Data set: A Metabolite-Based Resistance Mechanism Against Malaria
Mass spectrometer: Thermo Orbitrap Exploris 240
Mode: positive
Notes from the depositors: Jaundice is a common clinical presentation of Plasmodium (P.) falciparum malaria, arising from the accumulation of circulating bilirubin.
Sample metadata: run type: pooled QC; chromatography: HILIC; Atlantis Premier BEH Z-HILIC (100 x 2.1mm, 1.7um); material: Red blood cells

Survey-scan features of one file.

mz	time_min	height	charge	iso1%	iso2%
200.0403	12.12	6.9e4	-	-	-
254.9933	12.13	2.8e5	-	-	-
490.2500	12.13	1.4e5	-	-	-
306.1291	12.13	7.2e4	-	-	-
841.6689	12.17	6.9e4	-	-	-
130.0860	12.20	1.6e5	-	-	-
190.1567	12.20	1.2e5	-	-	-
891.1178	12.23	9.1e4	-	-	-
797.3689	12.23	8.5e4	-	-	-
73.7904	12.23	8.0e4	-	-	-
757.3509	12.23	7.4e4	-	-	-
189.1541	12.24	1.1e5	-	-	-
73.7909	12.26	2.9e5	-	-	-
574.0936	12.26	9.6e4	-	-	-
799.1574	12.26	6.8e4	-	-	-
73.9022	12.27	7.9e4	-	-	-
844.3278	12.29	1.0e5	-	-	-
796.8414	12.29	9.5e4	-	-	-
891.0587	12.29	8.9e4	-	-	-
702.0721	12.30	1.3e5	1	25	-
657.3723	12.30	1.3e5	2	66	-
841.6117	12.30	1.3e5	-	-	-
683.0884	12.30	1.2e5	-	-	-
375.1980	12.30	1.2e5	-	-	-
890.5292	12.30	1.2e5	-	-	-
332.5613	12.30	1.1e5	-	-	-
383.1491	12.30	9.5e4	-	-	-
890.4695	12.30	9.0e4	-	-	-
287.0803	12.30	7.0e4	-	-	-
841.4445	12.32	2.3e5	-	-	-
73.9025	12.32	1.8e5	-	-	-
425.1959	12.32	1.6e5	-	-	-
335.0633	12.32	1.5e5	-	-	-
239.1056	12.32	1.5e5	-	-	-
764.0396	12.32	1.5e5	1	33	-
656.8816	12.32	9.8e4	-	-	-
74.0948	12.32	9.5e4	-	-	-
251.1849	12.32	9.0e4	-	-	-
292.0577	12.32	7.5e4	-	-	-
852.1380	12.32	7.2e4	2	96	-
